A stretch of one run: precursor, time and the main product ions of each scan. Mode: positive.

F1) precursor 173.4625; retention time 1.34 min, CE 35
strong: 173.4598
weak: 79.7866 87.3275 87.5807 91.8293 150.8407

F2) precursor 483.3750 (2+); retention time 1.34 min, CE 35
strong: 133.0851 173.4565 173.4659
weak: 192.4450 230.4622 281.8702 318.5848 383.2345 398.7090 400.5539 512.6515 578.9318 733.3484 772.6192

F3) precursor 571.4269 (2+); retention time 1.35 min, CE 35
strong: 133.0854 173.4595 177.1115
weak: 134.0887 199.1252 199.6006 199.6263 202.8056 221.1372 283.1747 471.4677 563.0432 900.3069 987.9756

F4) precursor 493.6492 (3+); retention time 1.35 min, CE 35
strong: 133.0853 173.4573 173.4671 177.1116
weak: 199.1240 221.1382 256.2113 410.5182 450.5516 454.2691 647.2469 924.2644 930.3160 1391.2554

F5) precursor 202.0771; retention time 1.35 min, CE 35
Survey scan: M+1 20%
strong: 173.4617 202.0769
weak: 60.6271 62.9434 70.3765 82.6880 114.3840 117.2255 142.7589 173.4528 185.0827

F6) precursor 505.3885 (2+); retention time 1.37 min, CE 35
strong: 133.0851 173.4547 173.4639 819.5178 965.6782
weak: 177.1117 206.1626 209.1284 212.8374 362.7270 385.5243 524.2994 638.4578 935.3621

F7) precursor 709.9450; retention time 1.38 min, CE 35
strong: 87.0441 89.0599 133.0861 177.1127 384.1472 496.2703 608.3960 664.4604
weak: 84.0735 114.8593 134.9338 174.0584 210.0746 221.1393

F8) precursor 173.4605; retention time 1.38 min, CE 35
strong: 51.2972 52.4343 54.8159 61.6425 76.1267 81.9585 119.0151 141.9623 173.4570 173.4642

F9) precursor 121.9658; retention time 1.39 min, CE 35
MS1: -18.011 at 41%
strong: 50.0746 66.9061 80.0490 93.0568 94.0646 107.0717

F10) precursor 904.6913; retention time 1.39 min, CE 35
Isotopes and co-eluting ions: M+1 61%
strong: 99.1247 119.8404 153.9890 165.8277 251.2209 256.7886 426.2858 496.1789

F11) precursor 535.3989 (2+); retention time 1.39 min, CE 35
strong: 133.0852 147.3362 147.3459 147.3546 147.3645 147.3737 173.4632 238.2994 263.5223 489.8043 509.7660 549.2650 762.1336 789.1277

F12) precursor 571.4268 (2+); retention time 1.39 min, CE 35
strong: 133.0852 173.4612 177.1112
weak: 185.6740 221.1366 261.0825 323.1172 362.4724 369.8120 563.4182 847.6572 875.7912 1020.1251 1117.8295

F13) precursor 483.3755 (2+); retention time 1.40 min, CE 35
strong: 133.0851 173.4565 173.4666 177.1116 208.3594 219.4462 220.8401 223.2191 262.2779 283.1733 340.2094 427.6065 503.3060 597.4713

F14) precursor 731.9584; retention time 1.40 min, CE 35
strong: 89.0599 133.0861 175.8771 177.1131 245.2233 390.2051 408.7115
weak: 197.1364 219.2497 267.2969 527.4565 603.9065

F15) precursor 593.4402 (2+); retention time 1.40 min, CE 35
strong: 133.0854 147.3416 147.3503 147.3605 147.3711 173.4584 173.4661 177.1115 244.5255 244.9406 271.4618 323.2512 556.2279 721.7003

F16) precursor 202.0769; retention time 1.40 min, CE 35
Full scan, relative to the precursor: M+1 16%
strong: 202.0769
weak: 94.9710 143.8853 159.9927 174.0981

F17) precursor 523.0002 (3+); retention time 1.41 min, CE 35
strong: 133.0851 173.4552 173.4643 177.1116 221.1374 340.0177 728.9698 929.6041 949.1236 1248.7793
weak: 268.9445 508.3020 569.3492 1141.5909

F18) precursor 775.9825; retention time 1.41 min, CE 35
strong: 89.0592 133.0852 153.0077 159.8135 162.0667 177.1117 184.2117 229.0473 305.7385 383.2738 569.5020 600.5640 637.2472 728.5637

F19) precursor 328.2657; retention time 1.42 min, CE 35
strong: 75.0257 89.0594 93.0362 98.9836 98.9867 138.1350
weak: 177.9836

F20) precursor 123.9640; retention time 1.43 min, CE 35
strong: 83.0599 96.0439 112.0388

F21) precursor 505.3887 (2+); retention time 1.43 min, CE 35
strong: 133.0853 173.4580 177.1112 221.1376
weak: 159.2283 199.1249 216.1754 243.1520 341.3408 362.2213 483.7890 533.6368 593.5179 862.2206

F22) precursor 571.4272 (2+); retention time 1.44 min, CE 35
strong: 133.0852 173.4628 177.1114 221.1374
weak: 199.1253 224.0286 283.1743 322.8024 448.9686 475.2875 476.6665 563.4169 687.5936 841.1621

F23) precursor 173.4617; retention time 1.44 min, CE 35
strong: 55.5824 65.0322 66.6297 67.6791 69.8063 73.5828 74.6610 90.6947 104.5746 108.3574 125.8510 138.4500 173.4648

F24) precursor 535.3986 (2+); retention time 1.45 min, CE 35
strong: 133.0853 147.3362 147.3458 147.3554 147.3639 147.3733 173.4550 173.4623 206.4383 221.1380 230.7558 376.2245 452.6248 583.4384

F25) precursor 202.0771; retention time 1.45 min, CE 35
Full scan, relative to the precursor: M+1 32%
strong: 202.0770
weak: 63.1293 83.3895 85.5439 102.0909 102.5904 104.7412 106.5996 112.7051 130.2156 159.4289 173.4554 173.4628 181.5115

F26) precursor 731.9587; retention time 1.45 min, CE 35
strong: 89.0598 94.9185 133.0859 162.8363 177.1121 312.9070 355.6915 510.0818 672.1407

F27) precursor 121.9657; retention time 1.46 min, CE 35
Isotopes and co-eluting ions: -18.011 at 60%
strong: 79.0539 80.0492 94.0646

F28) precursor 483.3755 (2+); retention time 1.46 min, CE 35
strong: 133.0852 147.3485 147.3575 147.3674 173.4570 173.4639 177.1113 203.4235 236.1733 319.2485 404.8167 408.4537 593.0411 723.5216

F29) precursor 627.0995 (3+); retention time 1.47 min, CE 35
strong: 173.4529 173.4621
weak: 165.3933 177.8298 199.7776 223.1208 260.5508 270.2854 323.2111 365.3330 618.7580 1167.2386

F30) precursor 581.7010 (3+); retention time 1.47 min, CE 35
strong: 147.3401 147.3488 147.3571 147.3657 147.3732 173.4611 177.1113 221.1376 282.2784 309.4802 320.8949 343.0836 408.7809 761.0735

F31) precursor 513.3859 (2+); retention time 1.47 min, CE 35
strong: 133.0853 173.4585
weak: 134.0882 141.5950 156.5725 159.2943 171.2844 173.4674 177.1112 201.0638 221.9213 222.4969 236.1981 404.3205

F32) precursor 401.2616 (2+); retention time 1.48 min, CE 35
strong: 89.0591 133.0854 147.3458 147.3564 147.3652 147.3750 173.4624 198.6341 262.0740 341.9835 516.9338 595.8271 603.0766 659.2413

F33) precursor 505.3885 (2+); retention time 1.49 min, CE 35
strong: 133.0851 147.3360 147.3432 147.3534 147.3647 167.0855 173.4630 199.4124 213.0756 278.7031 496.7104 671.2754 829.9564 917.0693

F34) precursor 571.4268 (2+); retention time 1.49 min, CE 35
strong: 133.0852 173.4629
weak: 114.7842 117.2159 173.4538 190.5965 199.1240 221.1376 398.4031 575.1895 635.0568 710.1907

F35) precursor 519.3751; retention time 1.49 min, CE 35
strong: 88.0211 89.0592 110.8626 133.0853 177.1116 177.8719 420.3159

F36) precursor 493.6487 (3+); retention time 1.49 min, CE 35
strong: 133.0853 147.3457 147.3536 147.3633 147.3723 173.4614 177.1118 221.1375 267.5145 318.7914 349.2070 356.4625 763.4187 819.0480

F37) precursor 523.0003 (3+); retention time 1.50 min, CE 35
strong: 133.0852 140.0368 173.4559 173.4637 177.1111 223.9151 267.6515 473.3181 492.9902 538.0688 560.2414 1023.8619 1298.1674 1311.2035

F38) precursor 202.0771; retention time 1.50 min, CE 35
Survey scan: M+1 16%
strong: 202.0770
weak: 52.0487 58.9295 84.9913 88.0323 90.9801 120.1334

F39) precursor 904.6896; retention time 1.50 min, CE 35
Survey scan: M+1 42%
strong: 102.0990 109.0259 133.0853 166.9730 183.0511 185.9400 212.2078 213.9688 223.8174 396.8434 445.1361 704.8902 858.4116

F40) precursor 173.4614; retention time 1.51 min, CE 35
strong: 57.9592 60.0830 108.0075 133.0604 135.8181 160.9825

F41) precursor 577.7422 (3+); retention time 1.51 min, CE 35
strong: 173.4576
weak: 147.8124 173.5483 177.1114 181.3127 203.3695 210.0353 227.9865 311.1645 375.4105 387.7196 1078.7666 1459.4673 1558.7716

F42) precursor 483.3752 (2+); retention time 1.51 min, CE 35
strong: 133.0852 147.3434 147.3536 147.3630 147.3739 171.8837 173.4593 177.1118 221.1385 291.9736 310.3265 498.7158 571.1329 873.2789

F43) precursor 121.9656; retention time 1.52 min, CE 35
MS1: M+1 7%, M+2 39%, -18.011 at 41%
strong: 54.0090 75.0664 75.9484 78.8957 80.0490 93.0569 118.8592

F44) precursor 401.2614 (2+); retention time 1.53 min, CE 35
strong: 173.4587
weak: 89.0592 140.5159 182.7278 187.0984 196.7458 269.5212 271.3040 277.8947 340.4038 485.8059 502.2688 754.8337 781.2823

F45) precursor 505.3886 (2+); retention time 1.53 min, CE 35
strong: 133.0852 173.4605 177.1113 362.2209
weak: 118.6076 152.6982 163.2792 175.6777 199.1243 221.1378 375.3500 739.2930 811.6283 955.3235

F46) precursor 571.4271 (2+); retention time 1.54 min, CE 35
strong: 133.0852 173.4548 173.4648 177.1111 221.1377 288.7751 326.2021
weak: 117.0903 134.0885 135.2467 141.0629 199.6262 322.0071 374.5716

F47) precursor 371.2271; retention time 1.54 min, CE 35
strong: 63.0384 76.9006 89.0591 147.0507 191.0538 249.9165 279.3089

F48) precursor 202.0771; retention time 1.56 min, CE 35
strong: 202.0770
weak: 69.9119 129.1159 176.0193 182.1661

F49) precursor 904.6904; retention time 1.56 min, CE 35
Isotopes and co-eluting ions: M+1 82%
strong: 95.0850 101.0953 134.8262 282.9961 365.2608 371.3929 487.9640 563.8908 614.4857 852.7087 868.0510

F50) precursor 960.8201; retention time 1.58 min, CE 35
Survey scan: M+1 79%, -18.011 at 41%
strong: 105.1069 109.0997 122.0984 267.9338 277.2155 336.9633 615.4962 714.9081 810.1473

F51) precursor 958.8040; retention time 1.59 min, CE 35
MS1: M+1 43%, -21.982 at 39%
strong: 98.9443 150.0656 174.8296 185.2057 187.9515 202.8320 306.0869 347.1552 487.1763 500.3090

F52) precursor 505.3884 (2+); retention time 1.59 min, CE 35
strong: 133.0852 147.3342 147.3539 147.3633 147.3727 173.4599 177.1116 221.1382 245.0816 284.5583 362.2219 388.7868 448.1493 471.3146

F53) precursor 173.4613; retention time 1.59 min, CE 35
strong: 173.4574
weak: 58.8399 63.0690 63.6991 69.8247 79.8320 89.0678 115.4205 123.6842 141.1087 162.5444

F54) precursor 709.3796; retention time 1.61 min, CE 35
strong: 439.2059 440.2091 495.2685 496.2721 552.3344 608.3974 664.4605
weak: 327.0795 328.0829 383.1431 384.1466 551.3311 607.3939 663.4573

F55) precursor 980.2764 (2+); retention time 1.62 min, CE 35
strong: 173.4612 299.0610 429.0869
weak: 221.0845 222.8205 225.0416 239.0938 281.0488 316.1960 355.0689 359.0283 503.1071 663.4766 933.1853

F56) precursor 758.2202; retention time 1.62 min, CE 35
strong: 225.0419 299.0605 359.0277 415.0363 429.0880 503.1064
weak: 91.0567 149.0439 167.0546 239.0937 281.0497 285.0086 344.9756 355.0693

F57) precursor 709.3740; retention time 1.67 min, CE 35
strong: 383.1432 384.1467 439.2059 440.2090 495.2686 496.2722 552.3343 608.3974 664.4605
weak: 327.0794 328.0825 551.3311 607.3939 663.4580

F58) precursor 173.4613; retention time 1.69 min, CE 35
strong: 91.0538 95.0170 110.9367 131.0848

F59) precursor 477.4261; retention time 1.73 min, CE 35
strong: 71.9732 89.0593 109.1009 114.0092 133.9294 134.0604 181.9546 327.9602 329.7882 334.9302 347.1226 442.3222 460.2830

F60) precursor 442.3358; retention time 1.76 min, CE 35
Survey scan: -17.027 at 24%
strong: 118.9936 134.1095 148.9299 149.1012 391.0391

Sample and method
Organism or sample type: Homo sapiens
Instrument: Obitrap ID-X Tribrid
Study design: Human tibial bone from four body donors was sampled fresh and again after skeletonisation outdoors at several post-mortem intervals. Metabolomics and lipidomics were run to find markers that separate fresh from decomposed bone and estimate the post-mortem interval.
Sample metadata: decomposition stage: Fresh; clinical group: deceased body donor; method: HILIC, positive ESI, metabolomics; material: tibial bone; time: 2-10 days (fresh, pre-placement)
Title: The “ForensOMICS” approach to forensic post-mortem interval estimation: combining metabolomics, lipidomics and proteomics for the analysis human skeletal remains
